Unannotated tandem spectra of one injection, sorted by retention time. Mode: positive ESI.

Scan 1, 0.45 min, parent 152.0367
147.002:169 137.029:174 128.992:195 128.053:230 123.017:126 112.084:148 111.047:139 110.068:130 110.040:999 108.051:139 107.057:152 102.061:117 97.016:169 83.031:235

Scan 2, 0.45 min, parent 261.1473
137.052:46 132.108:225 130.055:33 87.106:41 86.104:999 84.052:121

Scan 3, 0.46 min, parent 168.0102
158.019:101 141.046:104 122.039:75 121.079:78 120.985:78 110.038:93 107.056:72 102.978:230 96.026:80 84.967:999 84.052:116 83.062:78 79.066:70 77.047:75

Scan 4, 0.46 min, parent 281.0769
221.020:452 154.030:388 153.045:999 152.037:775 150.061:267 149.026:245 140.004:245 137.055:254 136.019:276 130.055:737 119.054:258 110.042:310 84.086:289 84.052:762

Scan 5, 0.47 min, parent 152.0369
152.039:58 147.002:114 136.020:200 135.034:50 134.947:61 128.046:69 111.044:78 110.040:999 108.051:67 100.998:57 93.015:102 84.056:84 82.048:62 81.019:59

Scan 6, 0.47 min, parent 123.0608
123.061:999 105.051:37 96.050:103 95.054:35 80.057:599 78.041:89

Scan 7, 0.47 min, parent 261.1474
137.051:22 132.108:254 130.056:30 86.103:999 84.052:149

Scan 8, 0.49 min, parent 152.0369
136.021:127 135.006:65 128.994:48 128.053:59 110.041:999 108.049:57 108.029:64 105.009:84 100.998:80 93.017:62 92.052:55 84.052:62 83.028:56 82.048:295

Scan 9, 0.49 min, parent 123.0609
123.061:999 105.050:24 96.052:148 81.058:29 80.057:667 78.042:54

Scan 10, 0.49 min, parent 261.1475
132.107:255 130.056:48 87.107:49 86.104:999 85.057:22 84.051:116

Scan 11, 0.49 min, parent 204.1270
204.127:302 184.970:112 174.989:206 161.006:72 159.122:213 158.126:88 156.988:77 144.107:147 140.010:138 125.990:70 98.102:96 85.036:999 84.090:129 84.051:129

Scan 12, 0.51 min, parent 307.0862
235.024:57 231.045:107 185.042:155 179.053:57 177.037:72 142.039:93 132.000:65 131.051:117 130.055:168 116.022:82 85.047:208 84.052:999 80.056:78 76.029:271

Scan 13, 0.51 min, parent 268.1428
190.965:33 176.031:49 173.990:40 139.055:170 138.052:90 137.051:999 132.083:39 121.046:105 119.041:32 110.041:37 94.047:66 93.052:59 86.104:149 84.048:26

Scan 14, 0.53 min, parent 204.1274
204.129:132 184.976:106 174.991:376 158.015:129 143.000:129 138.970:98 130.058:98 127.040:95 121.996:175 110.985:103 100.999:92 85.036:999 84.089:279 84.050:405

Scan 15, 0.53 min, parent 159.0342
153.973:118 147.001:194 140.006:129 130.074:140 125.011:144 116.988:118 113.968:501 108.963:110 104.999:125 103.030:118 97.013:999 93.029:118 84.052:289 79.005:532

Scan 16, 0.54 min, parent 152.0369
147.005:159 136.022:262 134.949:134 125.012:100 124.075:87 118.039:106 117.000:98 111.044:95 110.040:999 108.023:156 95.012:184 82.047:89 81.015:92 78.053:81

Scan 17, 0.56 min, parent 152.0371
147.003:284 136.019:371 130.058:122 110.066:118 110.039:999 110.010:217 100.028:130 95.028:138 92.050:134 87.002:197 84.053:241 84.023:130 79.004:134 76.024:150

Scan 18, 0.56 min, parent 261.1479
254.965:37 252.964:32 215.138:32 200.136:30 191.953:50 170.969:54 158.021:54 152.029:58 132.108:292 98.991:29 87.100:29 86.103:999 85.036:59 84.052:137

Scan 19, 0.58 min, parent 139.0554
139.055:457 122.050:38 121.046:929 120.049:38 111.041:23 110.041:36 97.046:25 95.068:184 94.056:83 93.052:999

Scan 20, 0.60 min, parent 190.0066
170.964:178 166.988:97 158.015:134 152.955:100 150.090:94 146.033:87 132.111:125 130.055:162 102.977:181 97.993:97 86.100:103 85.972:131 84.967:999 77.015:91

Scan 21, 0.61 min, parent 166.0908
125.993:41 121.090:115 120.987:114 120.087:999 105.047:77 104.062:35 103.060:450 102.978:129 95.056:65 93.076:99 91.062:94 84.966:607 84.050:48 79.061:86

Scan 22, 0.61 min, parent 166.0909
121.090:50 120.985:39 120.086:999 118.070:39 105.049:70 104.064:33 103.061:539 102.977:104 95.058:40 93.076:105 91.060:51 84.966:422 79.063:41 77.047:35

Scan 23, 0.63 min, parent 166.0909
121.090:85 120.985:29 120.087:999 107.053:31 105.051:54 103.060:407 102.976:41 95.056:29 93.076:64 91.061:51 84.967:247 79.062:78

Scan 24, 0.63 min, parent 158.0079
142.990:999 140.046:67 134.948:88 134.140:78 133.986:242 133.056:61 125.008:170 117.063:162 113.970:61 106.996:86 97.014:395 90.953:127 84.050:86 79.005:84

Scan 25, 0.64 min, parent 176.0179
172.961:113 160.080:999 159.072:130 156.974:202 130.100:141 117.068:158 115.066:246 102.978:174 101.000:152 93.027:183 88.027:111 84.966:808 79.005:147 74.940:122

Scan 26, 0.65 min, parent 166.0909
121.090:89 120.087:999 107.056:48 105.051:34 104.063:26 103.060:470 95.056:33 93.077:68 91.060:36 84.967:132 79.062:46

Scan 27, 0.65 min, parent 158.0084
152.959:195 151.997:117 142.990:999 141.987:110 133.985:546 132.087:88 131.981:135 125.008:254 124.977:110 107.001:199 104.003:294 97.976:110 97.015:557 79.008:168

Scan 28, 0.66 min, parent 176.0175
160.080:999 152.961:206 133.068:168 125.994:157 117.063:322 112.027:292 105.080:150 102.977:284 98.983:202 97.014:198 95.013:157 88.961:236 84.966:879 84.053:183

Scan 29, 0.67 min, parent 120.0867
120.086:717 118.070:42 115.012:60 106.054:34 105.050:254 104.064:82 103.060:999 97.001:52 95.057:161 93.076:85 93.054:31 91.060:163 78.992:33 77.047:93

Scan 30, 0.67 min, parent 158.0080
152.958:191 143.991:160 142.992:999 133.984:392 128.959:165 125.007:183 117.062:123 114.976:170 108.964:94 106.998:170 104.000:170 97.014:382 79.005:358 74.960:214

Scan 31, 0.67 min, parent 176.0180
161.095:171 160.080:699 158.955:180 142.072:189 138.958:240 118.999:184 117.066:437 116.079:180 105.064:197 104.004:171 102.978:317 97.014:291 86.012:227 84.967:999

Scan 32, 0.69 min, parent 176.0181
160.081:519 157.968:104 156.976:255 142.064:92 132.086:122 130.101:120 117.939:106 117.013:113 116.981:140 115.061:95 106.997:198 100.998:104 97.015:167 84.967:999

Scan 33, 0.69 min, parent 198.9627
194.996:358 192.988:385 188.976:411 176.982:742 175.978:256 174.985:999 156.981:358 152.955:283 135.948:177 134.947:429 114.979:248 97.012:172 84.966:433 84.051:667

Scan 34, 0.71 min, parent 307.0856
281.920:207 265.904:209 263.905:912 199.076:148 190.967:158 144.021:127 130.055:154 120.087:275 110.078:135 85.048:144 84.965:122 84.052:999 79.061:114 76.028:165

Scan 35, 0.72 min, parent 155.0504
155.051:382 152.962:187 142.991:665 137.042:999 134.949:179 133.986:462 113.006:239 111.062:434 109.047:505 104.003:680 94.996:143 94.072:147 85.094:159 81.054:386

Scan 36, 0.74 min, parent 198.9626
192.994:234 190.965:151 176.985:548 175.984:127 174.985:999 161.961:122 158.957:122 158.009:181 156.980:219 153.958:175 136.941:175 90.955:133 84.965:181 79.004:122

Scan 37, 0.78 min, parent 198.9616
194.998:394 192.987:238 188.977:118 176.985:171 175.978:105 174.988:999 174.940:120 170.970:80 158.972:143 156.978:95 153.959:171 152.957:78 142.026:72 84.967:131

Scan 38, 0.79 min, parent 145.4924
142.990:999 142.953:108 134.161:99 133.987:493 122.031:191 118.070:185 108.957:105 104.003:284 103.987:123 100.117:194 100.086:92 86.105:133 84.970:197 77.031:86

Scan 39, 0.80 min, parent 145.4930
143.988:48 142.990:999 133.985:106 124.982:88 107.996:48 106.968:48 104.003:51 100.119:85 95.015:48 92.019:48 88.953:49 86.973:43 84.969:73 84.052:76

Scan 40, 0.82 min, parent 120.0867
120.086:957 118.074:25 105.051:205 104.064:60 103.060:999 95.055:125 93.075:61 91.062:152 80.055:26 77.045:81

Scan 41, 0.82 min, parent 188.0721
154.967:183 153.960:208 136.960:128 134.948:145 122.107:157 118.946:132 112.966:128 108.965:200 104.975:145 90.956:361 86.105:136 84.967:999 84.047:136 77.014:208

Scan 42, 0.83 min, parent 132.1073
125.013:143 124.981:99 106.023:119 105.973:89 105.052:184 104.002:266 103.063:624 95.056:72 94.995:95 93.025:58 87.105:136 86.104:771 85.052:191 84.967:999

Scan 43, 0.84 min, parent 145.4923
143.990:88 142.989:999 133.985:281 128.954:103 124.981:281 104.002:94 100.118:85 100.013:100 99.052:88 97.000:91 95.016:105 94.998:120 84.968:249 84.053:164

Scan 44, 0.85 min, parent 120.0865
120.086:810 118.069:27 106.053:21 105.050:261 104.064:86 103.060:999 102.050:23 97.002:67 95.056:99 93.077:92 91.061:224 84.968:26 78.991:27 77.046:94

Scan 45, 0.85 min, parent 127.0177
124.019:25 120.990:169 118.046:30 113.005:34 104.003:157 102.976:197 98.999:32 97.015:34 89.967:23 87.000:32 84.967:999 81.042:44 76.988:61 74.983:22

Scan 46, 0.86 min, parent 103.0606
103.061:999 97.036:139 95.056:451 95.041:135 88.028:149 84.966:502 78.049:84 77.024:149 74.981:70

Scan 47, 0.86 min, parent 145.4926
143.988:60 142.989:999 133.986:202 124.978:194 119.038:64 104.004:198 98.982:58 97.969:87 96.998:111 95.125:62 95.016:126 84.967:179 84.053:192 82.024:101

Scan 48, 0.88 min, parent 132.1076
125.008:100 122.021:90 115.976:93 115.022:113 113.008:116 105.996:151 105.049:332 104.002:229 103.969:103 103.059:396 95.051:90 86.103:767 84.967:999 79.006:87

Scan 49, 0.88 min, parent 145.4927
143.987:115 142.990:999 134.947:132 133.984:410 131.015:50 124.979:191 124.950:57 122.020:44 106.968:52 104.019:46 100.121:78 97.966:75 85.969:80 84.967:126

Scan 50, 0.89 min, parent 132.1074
127.006:102 120.987:338 115.058:109 104.006:211 103.060:672 102.977:165 100.014:106 99.005:130 95.055:289 86.106:411 85.054:222 84.967:999 84.050:116 84.023:123

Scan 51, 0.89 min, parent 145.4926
142.990:999 136.960:64 133.985:674 131.008:60 128.056:60 125.978:72 124.982:138 123.993:64 115.013:64 93.028:66 88.958:64 84.968:229 84.087:88 74.973:80

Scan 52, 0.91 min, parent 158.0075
152.953:92 143.991:142 142.990:999 134.987:98 133.983:409 125.008:117 124.979:139 115.015:71 111.975:88 104.002:82 97.014:307 94.999:78 90.954:105 79.005:93

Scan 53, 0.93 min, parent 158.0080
143.990:104 142.990:999 134.985:65 133.985:627 129.991:41 125.006:76 124.980:160 107.000:48 106.971:50 104.141:40 104.000:144 97.014:161 90.955:39 79.006:57

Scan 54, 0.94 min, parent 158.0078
153.002:55 143.992:51 142.990:999 134.948:56 133.984:507 125.010:94 124.980:98 113.970:68 106.998:153 104.003:189 97.014:421 90.954:49 79.004:119 76.990:49

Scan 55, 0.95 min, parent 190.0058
184.985:92 170.974:232 158.988:85 125.993:117 125.967:90 120.987:252 102.973:130 95.002:85 91.954:120 88.046:85 87.107:105 86.104:145 85.044:82 84.967:999

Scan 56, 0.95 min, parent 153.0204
136.044:310 134.949:614 124.994:174 116.940:335 113.007:186 110.034:205 104.001:999 102.024:205 97.019:205 94.035:199 93.030:236 93.014:192 82.034:205 80.053:180

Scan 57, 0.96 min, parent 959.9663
959.963:999 957.996:242 922.012:102 821.439:66 790.007:86 713.952:98 554.845:98 321.929:64 270.936:100 249.942:72 247.931:76 245.944:84 210.055:70 98.071:66

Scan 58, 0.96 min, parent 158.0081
143.989:60 142.991:999 136.956:39 134.146:34 133.985:443 125.008:119 124.980:123 115.974:51 106.996:50 104.002:190 97.974:59 97.013:135 90.954:47 79.004:40

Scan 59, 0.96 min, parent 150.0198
132.997:92 131.147:63 108.995:63 105.052:104 105.011:92 103.059:185 102.976:134 99.008:83 97.015:59 95.051:63 88.958:63 85.970:63 84.968:999 79.049:67

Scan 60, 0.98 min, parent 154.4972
152.956:79 146.972:92 142.989:999 134.953:77 134.114:82 133.981:113 119.010:102 113.009:289 105.082:79 104.002:259 100.032:67 97.005:111 94.998:113 81.054:71

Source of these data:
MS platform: impact
Sample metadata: method: aqueous extract, LC-MS positive; run type: pooled QC
Study: Leishmania major ear infection Apr 2017
